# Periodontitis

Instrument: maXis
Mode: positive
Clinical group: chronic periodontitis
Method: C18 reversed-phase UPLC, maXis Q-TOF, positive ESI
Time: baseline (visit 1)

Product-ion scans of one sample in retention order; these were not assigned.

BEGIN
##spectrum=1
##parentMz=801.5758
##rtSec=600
Product m/z      I(rel)
-----------------------
   443.2682         100
   341.2356          83
   359.2444          66
   323.2243          39
   801.5786          39
   444.2713          31
   755.5654          30
   342.2397          21
   756.5727          19
   415.2676          17
   360.2478          14
   184.0736          14
   397.2584          14
   377.2465          10
END

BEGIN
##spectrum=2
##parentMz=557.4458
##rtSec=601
Product m/z      I(rel)
-----------------------
   378.2893         100
   378.7918          42
   245.1591          35
   112.0281          28
   223.0484          19
   557.4438          19
   379.2914          16
   359.2515           8
   415.2722           7
   341.2352           6
   416.2794           5
   121.0340           4
   379.7927           4
   246.1592           3
END

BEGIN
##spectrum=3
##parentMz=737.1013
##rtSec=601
Product m/z      I(rel)
-----------------------
   381.2998         100
   382.3021          18
   378.2898          11
   557.4443           7
   245.1591           6
   378.7927           5
   557.9462           5
   379.2904           2
   383.3045           2
   558.4455           1
END

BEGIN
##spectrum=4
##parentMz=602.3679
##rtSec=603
Product m/z      I(rel)
-----------------------
   339.2217         100
   602.3637          40
   321.2114          35
   357.2307          25
   340.2231          17
   322.2119          15
   228.1375          15
   390.1934           7
   600.4893           7
   325.7346           7
   443.3575           6
   599.4051           6
   265.1350           6
   559.1313           6
END

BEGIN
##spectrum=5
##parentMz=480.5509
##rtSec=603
Product m/z      I(rel)
-----------------------
   480.5507         100
   323.2257          42
   359.2463          34
   341.2379          31
   339.2279          27
   340.2635          22
   443.2690          19
   342.2427          14
   130.9969          14
   149.0171          13
   284.1925          12
   217.1395           8
   433.8178           8
   185.0502           8
END

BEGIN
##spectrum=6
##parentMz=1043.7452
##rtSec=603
Product m/z      I(rel)
-----------------------
   685.4371         100
   686.4371          75
   327.2254          47
   687.3140          30
   687.4362          25
   703.4490          10
   704.4677          10
   685.5330          10
   339.2233           9
   688.3115           9
   680.5200           8
   704.4359           8
   328.2292           8
   688.4664           7
END

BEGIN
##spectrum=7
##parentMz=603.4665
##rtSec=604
Product m/z      I(rel)
-----------------------
   339.2213         100
   321.2110          61
   357.2336          45
   340.2222          44
   603.4648          28
   184.0756          24
   322.2175          19
   284.3010          15
   339.0526          11
   246.1494          10
   209.1504          10
   301.2018           9
   469.1668           9
   434.2529           9
END

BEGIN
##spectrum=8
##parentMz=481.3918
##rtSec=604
Product m/z      I(rel)
-----------------------
   323.2267         100
   443.2689          97
   341.2345          54
   359.2482          53
   439.1285          43
   349.2621          39
   340.2635          38
   340.7687          31
   131.0022          29
   441.1401          28
   274.2169          24
   283.9373          20
   324.2289          20
   407.1837          20
END

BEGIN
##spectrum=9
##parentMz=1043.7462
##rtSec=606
Product m/z      I(rel)
-----------------------
   685.4353         100
   686.4373          36
   687.4446          24
   687.3129           8
   703.4502           8
   686.5209           7
   688.3141           7
   377.6857           6
   688.4269           5
   705.4557           5
   327.2211           5
   690.5673           5
   704.4503           4
   359.2474           4
END

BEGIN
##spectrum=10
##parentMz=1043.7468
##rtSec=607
Product m/z      I(rel)
-----------------------
   685.4358         100
   686.4381          56
   687.4453          16
   327.2281          12
  1043.7416           7
   680.5150           5
   328.2278           5
   381.2960           5
   688.4439           5
   703.4533           5
   691.3123           4
   341.3146           4
   687.3295           4
  1041.7600           3
END

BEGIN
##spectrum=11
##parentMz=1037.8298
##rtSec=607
Product m/z      I(rel)
-----------------------
   685.4342         100
   679.5164          54
   680.5150          23
   686.4454          21
  1037.8330          16
   755.5712          15
   359.2497          15
   397.2616          14
   327.2261          12
   323.2278          10
   681.5355          10
   339.2215          10
   321.2124           8
   415.2697           8
END

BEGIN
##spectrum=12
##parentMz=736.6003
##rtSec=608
Product m/z      I(rel)
-----------------------
   381.3006         100
   382.3023          41
   378.2910          20
   378.7925          11
   557.4434           7
   557.9454           5
   383.3037           3
   379.2935           3
   245.1592           2
   558.4485           2
   381.9530           1
   558.9455           1
END

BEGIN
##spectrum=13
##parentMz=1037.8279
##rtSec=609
Product m/z      I(rel)
-----------------------
   685.4368         100
   679.5196          78
   680.5220          48
   341.2354          47
   339.2222          32
   681.5244          23
  1037.8275          21
   686.4354          17
   359.2443          15
   415.2751          15
   327.2269          14
   342.2446          13
   360.2462          12
   323.2209          12
END

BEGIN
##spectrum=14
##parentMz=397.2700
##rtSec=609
Product m/z      I(rel)
-----------------------
   378.2896         100
   378.7914          48
   341.2361          16
   379.2915          15
   359.2460          10
   131.0022           9
   112.0267           9
   323.2250           6
   245.1587           5
   149.0094           4
   324.2315           4
   380.2922           4
   342.2386           3
   361.2582           3
END

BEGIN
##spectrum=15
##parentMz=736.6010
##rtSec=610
Product m/z      I(rel)
-----------------------
   381.3012         100
   382.3028          51
   378.2907          25
   378.7922          13
   557.4434          12
   557.9459           8
   379.2928           5
   383.3040           4
   245.1592           3
   558.4468           3
   381.9544           3
   379.7933           1
   558.9459           1
END

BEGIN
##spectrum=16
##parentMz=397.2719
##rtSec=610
Product m/z      I(rel)
-----------------------
   378.2899         100
   378.7918          46
   341.2389          16
   359.2444          10
   223.0512           8
   323.2275           7
   379.2936           7
   342.2395           6
   380.2828           6
   131.0019           6
   387.2940           4
   379.7940           4
   112.0292           3
   377.2506           3
END

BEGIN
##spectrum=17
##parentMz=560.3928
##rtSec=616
Product m/z      I(rel)
-----------------------
   378.2891         100
   378.7914          67
   112.0268          16
   359.2447          14
   557.4469          14
   379.2916          11
   245.1593          10
   341.2346          10
   557.9354           9
   223.0452           8
   558.4479           7
   323.2227           7
   131.0007           6
   560.3934           6
END

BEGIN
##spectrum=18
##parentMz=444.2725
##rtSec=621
Product m/z      I(rel)
-----------------------
   341.2364         100
   359.2470          70
   323.2256          55
   360.2523          19
   342.2414          17
   324.2354          16
   397.2630          15
   112.9940          10
   377.2515          10
   131.0026           7
   327.2254           7
   415.2755           6
   325.2119           6
   441.3561           6
END

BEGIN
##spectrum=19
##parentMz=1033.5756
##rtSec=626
Product m/z      I(rel)
-----------------------
   675.2654         100
   676.2660          43
   381.2966          35
   677.2692          28
   382.3028          22
   385.2410          10
   383.3002           9
  1033.5706           8
   693.2672           8
   407.1404           8
   671.7099           5
   386.2342           5
   678.2612           5
   507.2040           4
END

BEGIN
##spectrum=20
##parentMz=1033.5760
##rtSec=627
Product m/z      I(rel)
-----------------------
   675.2639         100
   676.2678          85
   381.2994          22
   677.2609          22
   407.1406          14
   693.2771           7
  1033.5653           7
   564.8209           6
   883.8092           6
   380.3504           6
   678.2650           6
   382.2964           5
   439.5046           5
   409.1378           4
END

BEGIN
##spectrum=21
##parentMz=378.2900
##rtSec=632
Product m/z      I(rel)
-----------------------
   378.2890         100
   341.2392          55
   245.1586          52
   323.2302          45
   334.2244          41
   371.2460          39
   121.0357          37
   149.0134          34
   313.2043          34
   359.2445          32
   112.0286          30
   158.9906          30
END

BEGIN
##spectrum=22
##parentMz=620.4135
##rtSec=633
Product m/z      I(rel)
-----------------------
   620.4136         100
   617.4570          13
   618.4752           7
   618.4111           7
   143.0197           7
   144.0800           6
   535.2070           5
   573.8514           5
   617.4251           4
   601.1895           4
END

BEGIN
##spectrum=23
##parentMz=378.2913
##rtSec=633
Product m/z      I(rel)
-----------------------
   378.2928         100
   272.8920          55
   245.1588          50
   337.2705          42
   341.2340          38
   331.2162          34
END

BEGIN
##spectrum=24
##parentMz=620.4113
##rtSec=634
Product m/z      I(rel)
-----------------------
   620.4110         100
   617.4634           9
   185.0848           7
   237.1081           6
   115.0849           6
   618.4645           5
   184.0725           5
   421.2853           4
   104.1065           4
   389.2518           4
   423.2428           4
   551.3511           4
   187.1340           4
   440.7747           4
END

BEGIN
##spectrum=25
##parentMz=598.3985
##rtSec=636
Product m/z      I(rel)
-----------------------
   598.3995         100
   312.3443           6
   383.2757           6
   176.9866           6
   578.6069           6
   486.3628           5
   536.7910           5
   226.9434           4
   596.5516           4
END

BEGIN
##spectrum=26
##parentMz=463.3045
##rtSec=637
Product m/z      I(rel)
-----------------------
   463.3045         100
   395.3157          10
    97.9781           7
   441.3346           6
   240.9249           6
   397.2681           6
   424.3230           5
   461.3628           5
END

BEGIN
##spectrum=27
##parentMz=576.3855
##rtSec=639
Product m/z      I(rel)
-----------------------
   576.3863         100
   573.4402           7
   330.8845           6
   465.2542           5
   533.2357           4
   466.2476           4
   329.2425           3
   558.7626           3
   574.4283           3
   308.9138           3
   515.3464           2
   449.2672           2
   342.8932           2
   392.8768           2
END

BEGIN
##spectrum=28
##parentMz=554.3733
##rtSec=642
Product m/z      I(rel)
-----------------------
   554.3707         100
   551.3527           7
   552.6285           5
   551.6240           5
   330.8892           5
   552.1506           4
   417.2975           4
   552.4852           4
   167.0754           4
   437.0168           3
   375.2733           3
   139.0797           3
   425.2505           3
   444.8774           3
END

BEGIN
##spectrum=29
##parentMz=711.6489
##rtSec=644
Product m/z      I(rel)
-----------------------
   367.3166         100
   368.3233          29
   708.9860          18
   353.2654          12
   668.5281          10
   381.3110           9
   147.0572           9
   555.8958           9
   437.8116           8
   708.5783           8
   426.2462           8
   573.4807           8
   709.5781           8
   329.2403           7
END

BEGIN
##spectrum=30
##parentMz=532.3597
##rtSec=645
Product m/z      I(rel)
-----------------------
   532.3588         100
   329.2442           9
   465.2140           6
   471.2074           6
   219.1143           5
   466.2262           5
   464.2946           3
   530.4081           3
   463.3242           3
   529.3552           3
   530.3312           3
END

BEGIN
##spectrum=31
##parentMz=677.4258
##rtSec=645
Product m/z      I(rel)
-----------------------
   677.4253         100
   538.5236          46
   505.2763          17
   393.1499          13
   618.3841          12
   617.4020          12
   279.0840          12
   566.2906          12
   565.2886          11
   675.4526          11
   565.3356           9
   506.2854           9
   674.4525           9
   235.0962           9
END

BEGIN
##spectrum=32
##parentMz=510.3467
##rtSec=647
Product m/z      I(rel)
-----------------------
   510.3430         100
   508.5787          25
   507.2498           8
   470.2596           8
   507.3132           8
   471.0905           7
   134.0971           6
   284.2921           6
   381.3145           5
   494.4853           5
   133.0826           5
END

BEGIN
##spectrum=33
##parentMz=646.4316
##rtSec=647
Product m/z      I(rel)
-----------------------
   646.4296         100
   644.4088          29
   320.1510          14
   302.1401          13
   262.1409          13
   234.1490          12
   359.2473          12
   474.2753          12
   207.1365          11
   342.2318          11
   534.3001          11
   529.3447          10
   585.3867          10
   267.1631          10
END

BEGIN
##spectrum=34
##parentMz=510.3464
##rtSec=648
Product m/z      I(rel)
-----------------------
   510.3441         100
   508.5824          20
   507.8697           7
   507.3970           6
   232.1333           6
   508.3694           6
   172.1151           6
    97.0254           5
   507.3083           5
   494.4911           5
   471.1136           4
   473.1133           4
END

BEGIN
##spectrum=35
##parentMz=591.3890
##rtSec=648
Product m/z      I(rel)
-----------------------
   591.3841         100
   184.0739          22
   104.1063          16
   589.4267           9
   479.2626           8
   589.3843           8
   367.1400           6
   588.3910           6
   456.3919           5
   105.1110           5
   226.9810           5
   252.8682           5
   166.0631           5
   480.2617           4
END

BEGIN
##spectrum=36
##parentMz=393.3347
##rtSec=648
Product m/z      I(rel)
-----------------------
   393.3359         100
   329.2394          11
   391.2915           6
END

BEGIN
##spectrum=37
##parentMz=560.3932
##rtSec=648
Product m/z      I(rel)
-----------------------
   560.3919         100
   179.0693          65
   197.0801          47
   448.2582          38
   451.2310          28
   151.0760          20
   391.2030          18
   133.0648          18
   284.2962          18
   276.1138          17
   240.0922          15
   558.3760          14
   501.8152          14
   239.0893          13
END

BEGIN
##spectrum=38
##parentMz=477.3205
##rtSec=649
Product m/z      I(rel)
-----------------------
   477.3179         100
   153.0550           7
   365.1905           6
   393.2002           3
   366.1992           2
   439.1261           2
   475.0961           2
   474.3109           2
   360.1729           2
   253.0700           2
   249.2054           1
END

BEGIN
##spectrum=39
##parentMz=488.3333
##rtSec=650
Product m/z      I(rel)
-----------------------
   488.3339         100
   240.9155          10
   486.3444           8
   350.8924           7
   376.8946           7
   486.1136           5
   226.9575           5
END

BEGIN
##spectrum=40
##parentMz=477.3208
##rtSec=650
Product m/z      I(rel)
-----------------------
   477.3196         100
   153.0549          13
   365.1942           4
   253.0694           3
   474.8221           2
   418.3044           2
   474.2589           1
   166.0861           1
   413.1967           1
   475.0992           1
   337.2481           1
   148.0524           1
   155.0541           1
   125.0637           1
END

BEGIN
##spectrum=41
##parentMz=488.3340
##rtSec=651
Product m/z      I(rel)
-----------------------
   488.3340         100
   486.3817          10
   485.3751           9
   308.9089           9
   437.1833           8
   398.8847           8
   323.2214           7
   244.8894           6
   219.1717           6
END

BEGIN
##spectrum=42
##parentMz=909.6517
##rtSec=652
Product m/z      I(rel)
-----------------------
   909.6463         100
   477.3080           9
   335.2203           7
   501.0935           7
   226.9449           7
   259.1689           5
   329.2441           5
   907.5529           5
END

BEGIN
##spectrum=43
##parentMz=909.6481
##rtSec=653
Product m/z      I(rel)
-----------------------
   909.6439         100
   184.0720           9
   649.5322           9
   259.1694           8
   283.0197           8
   679.6628           7
   158.9637           7
   226.1205           5
   226.9534           4
   362.9229           4
END

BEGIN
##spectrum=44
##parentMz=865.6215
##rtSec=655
Product m/z      I(rel)
-----------------------
   865.6146         100
   477.3172          94
   478.3183          33
   365.1942          19
   171.0614          11
   134.0985           9
   153.0537           9
   417.2968           8
   844.6646           7
   534.5172           7
   542.5152           7
   472.3400           7
   863.5840           6
   135.0958           6
END

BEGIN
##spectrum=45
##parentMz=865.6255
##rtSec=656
Product m/z      I(rel)
-----------------------
   865.6191         100
   477.3203          60
   478.3196          24
   153.0562           9
   534.5198           8
   171.0672           8
   581.2838           7
   327.2549           7
   794.5423           7
   542.4981           6
   417.2966           6
   613.7288           6
   230.1413           6
   457.3155           5
END

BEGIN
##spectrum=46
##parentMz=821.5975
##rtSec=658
Product m/z      I(rel)
-----------------------
   821.5966         100
   477.3283          11
   184.0748          10
   552.5517           6
   555.3812           6
   686.4161           6
   258.9322           6
   634.9514           6
   433.7439           5
   674.7224           5
   522.5970           4
   762.4794           4
   146.9805           4
END

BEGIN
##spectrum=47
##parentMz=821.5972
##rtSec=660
Product m/z      I(rel)
-----------------------
   821.5922         100
   429.2398          49
   430.2381          33
   430.3645          13
   226.9548          10
   184.0712          10
   431.2481           8
   819.5026           8
   430.9094           8
   652.3917           7
   817.5121           6
   172.1882           6
   429.3335           6
   571.7949           6
END

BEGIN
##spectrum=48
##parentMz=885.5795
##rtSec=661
Product m/z      I(rel)
-----------------------
   495.3000         100
   413.2657          31
   496.3033          31
   414.2685          10
   497.3042           8
   885.5739           6
   494.5659           3
   495.5640           2
   301.1407           2
   498.3054           2
   513.3042           2
   226.9549           2
   189.0168           2
   415.2710           2
END

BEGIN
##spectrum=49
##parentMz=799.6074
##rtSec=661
Product m/z      I(rel)
-----------------------
   413.2690         100
   414.2707          28
   301.1416          14
   413.9343           2
   189.0155           2
   415.2709           1
   302.1454           1
   171.0052           1
END

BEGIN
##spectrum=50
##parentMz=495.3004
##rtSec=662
Product m/z      I(rel)
-----------------------
   495.2996         100
   455.1232          13
   400.8369           6
   288.9221           6
   493.1855           5
   362.9269           5
   493.2971           5
END

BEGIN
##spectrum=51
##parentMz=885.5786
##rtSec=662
Product m/z      I(rel)
-----------------------
   495.2985         100
   496.2986          40
   413.2648          25
   301.1386           9
   885.5719           8
   414.2714           8
   497.3093           7
   158.9643           6
   226.9524           4
   430.9147           4
   498.3290           3
   494.5715           3
   491.3219           3
   498.9172           3
END

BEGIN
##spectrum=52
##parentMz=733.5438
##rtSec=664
Product m/z      I(rel)
-----------------------
   733.5394         100
   391.2788          41
   392.2851          26
   393.2965          14
   184.0782           9
   731.6017           8
   363.3393           7
   543.8976           7
   413.2679           7
   348.9101           6
   158.9669           6
   226.9456           6
   367.2496           5
   577.5056           5
END

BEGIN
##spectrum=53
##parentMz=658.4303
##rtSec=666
Product m/z      I(rel)
-----------------------
   658.4313         100
   246.1469          28
   292.1557          20
   228.1377          16
   426.2580          15
   486.2839          14
   598.4058          10
   599.4112           9
   274.1470           9
   487.2832           9
   145.0635           9
   275.1517           8
   173.1302           8
   150.1270           7
END

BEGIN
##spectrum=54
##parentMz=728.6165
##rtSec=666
Product m/z      I(rel)
-----------------------
   391.2823         100
   392.2836          18
   685.4331           8
   725.5565           8
   279.1556           7
   393.2890           7
   146.9827           5
   360.3226           5
   726.5524           5
   543.4851           5
   686.4366           5
   413.2664           4
   542.4982           4
   184.0785           4
END

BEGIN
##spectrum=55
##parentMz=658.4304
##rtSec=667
Product m/z      I(rel)
-----------------------
   658.4260         100
   292.1560          43
   246.1488          40
   274.1450          38
   486.2819          36
   598.4054          23
   228.1369          21
   546.3094          19
   310.1595          16
   599.4138          15
   256.1309          15
   247.1325          13
   374.1565          13
   219.1374          13
END

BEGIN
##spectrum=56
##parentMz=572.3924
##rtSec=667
Product m/z      I(rel)
-----------------------
   572.3922         100
   400.2484          21
   202.1200          14
   248.1286          13
   460.2662          12
   230.1144          11
   266.1378           9
   220.1304           8
   288.1176           8
   569.3135           8
   461.2710           7
   175.1146           7
   212.0335           6
   513.3776           6
END

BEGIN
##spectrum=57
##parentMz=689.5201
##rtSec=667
Product m/z      I(rel)
-----------------------
   689.5173         100
   184.0748           6
   550.4948           5
   413.2616           5
   685.4460           5
   686.4441           4
   237.2224           4
   549.4880           4
   120.9639           4
   167.9734           4
   297.2399           3
   524.4922           3
   226.9489           3
   227.9487           3
END

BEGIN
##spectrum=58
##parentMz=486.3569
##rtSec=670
Product m/z      I(rel)
-----------------------
   486.3557         100
   374.2303          15
   262.1030          12
   375.2345           8
   222.9068           7
   122.0637           5
   394.8661           5
   244.0961           4
   484.4178           4
   226.9491           4
   324.8786           4
   415.2657           3
   483.3672           3
   381.2711           3
END

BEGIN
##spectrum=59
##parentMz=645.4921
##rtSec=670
Product m/z      I(rel)
-----------------------
   645.4890         100
   253.1435           7
   312.8641           7
   240.9231           6
   642.9245           6
   477.3149           5
   630.5859           5
   263.1287           4
   534.8555           4
   362.1632           3
END

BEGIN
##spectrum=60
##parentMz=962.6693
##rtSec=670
Product m/z      I(rel)
-----------------------
   572.3926         100
   573.3906          29
   460.2534          14
   486.3571           9
   513.3651           7
   413.2712           7
   885.6671           5
   574.4446           5
   577.3759           5
   362.9408           5
   400.2411           5
   266.1438           4
   725.5744           4
   895.6713           4
END
